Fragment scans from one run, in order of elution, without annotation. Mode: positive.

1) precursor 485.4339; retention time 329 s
high:
485.431
mid:
59.062
low:
467.346 467.329 258.236 118.120 59.080

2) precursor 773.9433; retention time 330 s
high:
715.545 657.253 628.394 548.532 366.139 292.098 274.091
mid:
773.935 756.540 756.497 657.217 621.493 619.409 619.386 575.490 566.559 557.498 503.301 454.176 454.147 264.266 204.083 184.068 168.061
low:
730.542 715.576 337.267 310.113 282.279 252.270 232.078 197.037 138.059 138.049

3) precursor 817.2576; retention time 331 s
high:
730.537
mid:
817.255 800.550 782.536 601.503 364.292 363.288 340.290 339.289 338.278 337.271 184.073
low:
799.533 764.536 759.573 752.517 628.536 599.503 390.310 389.310 366.306 365.304 314.279 313.274

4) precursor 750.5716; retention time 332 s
high:
692.518
mid:
184.072

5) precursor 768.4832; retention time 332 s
high:
768.474 184.073
mid:
751.531 709.419 552.494 341.296 340.294 339.288 315.279 314.276 313.273
low:
752.475 750.552 750.525 733.528 686.499 653.535 627.543 579.518 551.497 547.463 162.955 124.998

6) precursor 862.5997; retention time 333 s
high:
862.588 804.549
mid:
602.517 184.072
low:
845.539 731.539 677.535 601.513 585.521

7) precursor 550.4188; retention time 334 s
high:
550.422
mid:
396.416 378.411
low:
533.513 532.419 532.399 507.375 476.388 313.278 211.189 210.185 184.079 155.007 125.141 59.061

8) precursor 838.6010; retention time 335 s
high:
780.550
mid:
838.603 184.073
low:
653.541

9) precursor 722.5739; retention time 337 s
high:
722.564 664.523
mid:
184.072

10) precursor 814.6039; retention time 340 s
high:
756.551
mid:
814.602 184.072
low:
629.538

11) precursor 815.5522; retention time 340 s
high:
757.554
mid:
798.520 599.500 184.073
low:
756.549

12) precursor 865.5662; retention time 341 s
high:
807.570 649.517
mid:
848.536
low:
806.564 184.073

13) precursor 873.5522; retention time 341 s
high:
873.557 613.518
mid:
813.479 756.551
low:
856.606 813.519 795.492 758.528 757.557 756.589 756.517 731.547 730.524 657.520 630.550 629.562 612.553 611.521 569.286 385.266 327.286 184.069

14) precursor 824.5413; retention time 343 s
high:
824.547 625.516
mid:
639.531
low:
807.537 780.548 608.509 339.288 184.073

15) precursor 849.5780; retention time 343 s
high:
849.573
mid:
832.543 718.539 633.519
low:
832.504 791.578 791.535 790.515 789.583 732.552 718.564 704.584 666.510 666.479 665.501 664.531 663.531 650.533 650.508 649.534 568.313 568.287 542.296 542.274 540.270 523.358 522.351 387.286 374.303 361.275 185.080 184.074 102.057

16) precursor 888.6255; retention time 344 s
high:
611.537
mid:
871.564 830.564 757.557 628.536
low:
756.556 703.554 627.531 605.546 184.072

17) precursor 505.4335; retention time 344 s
high:
505.436
mid:
447.394 165.093 59.064
low:
447.363 445.368 429.370 219.138

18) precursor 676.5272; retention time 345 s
high:
676.530
mid:
535.473 282.283 184.070
low:
535.431

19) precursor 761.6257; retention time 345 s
high:
703.570
mid:
761.622 184.072

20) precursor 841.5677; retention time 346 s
high:
625.516
mid:
841.565 824.539 783.567
low:
339.288

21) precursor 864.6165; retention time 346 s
high:
806.565
mid:
864.620 184.072
low:
846.619 604.533 522.512 521.504

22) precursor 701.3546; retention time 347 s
high:
683.548 560.487 184.073
mid:
642.447
low:
428.776 59.063

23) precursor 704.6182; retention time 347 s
high:
185.075 184.073
mid:
686.565
low:
702.319 125.001 86.098

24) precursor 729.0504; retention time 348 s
high:
670.447 669.441 545.452
mid:
706.533 546.456 524.473 523.471 184.073 146.981
low:
726.551 725.547 705.576 704.576 703.574 543.492

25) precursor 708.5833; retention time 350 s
high:
185.075 184.072
mid:
186.077
low:
706.271 125.000 86.098

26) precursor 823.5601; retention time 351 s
high:
806.531 706.535
mid:
708.539 607.506 566.284 184.072 102.056
low:
707.533 640.528 638.553 496.337 385.274 324.289 279.268

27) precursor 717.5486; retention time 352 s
high:
706.534 699.556
mid:
537.505 519.494 264.268 184.073
low:
669.445 576.496 555.515 545.452 536.500 521.510 518.490 507.496 265.271

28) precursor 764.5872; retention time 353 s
high:
706.535
mid:
623.501 184.073
low:
579.523

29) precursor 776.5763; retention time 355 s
high:
776.575
mid:
759.531 184.073
low:
577.516 560.508 559.512 519.290 518.285 495.286 493.275 492.270 102.057

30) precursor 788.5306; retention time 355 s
high:
788.536 603.531
mid:
647.500
low:
730.533 589.516 184.073

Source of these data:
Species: Homo sapiens
Run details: strain: GSC 8-11; material: cultured cells; genotype: ACADM knockdown (shACADM4)
Study: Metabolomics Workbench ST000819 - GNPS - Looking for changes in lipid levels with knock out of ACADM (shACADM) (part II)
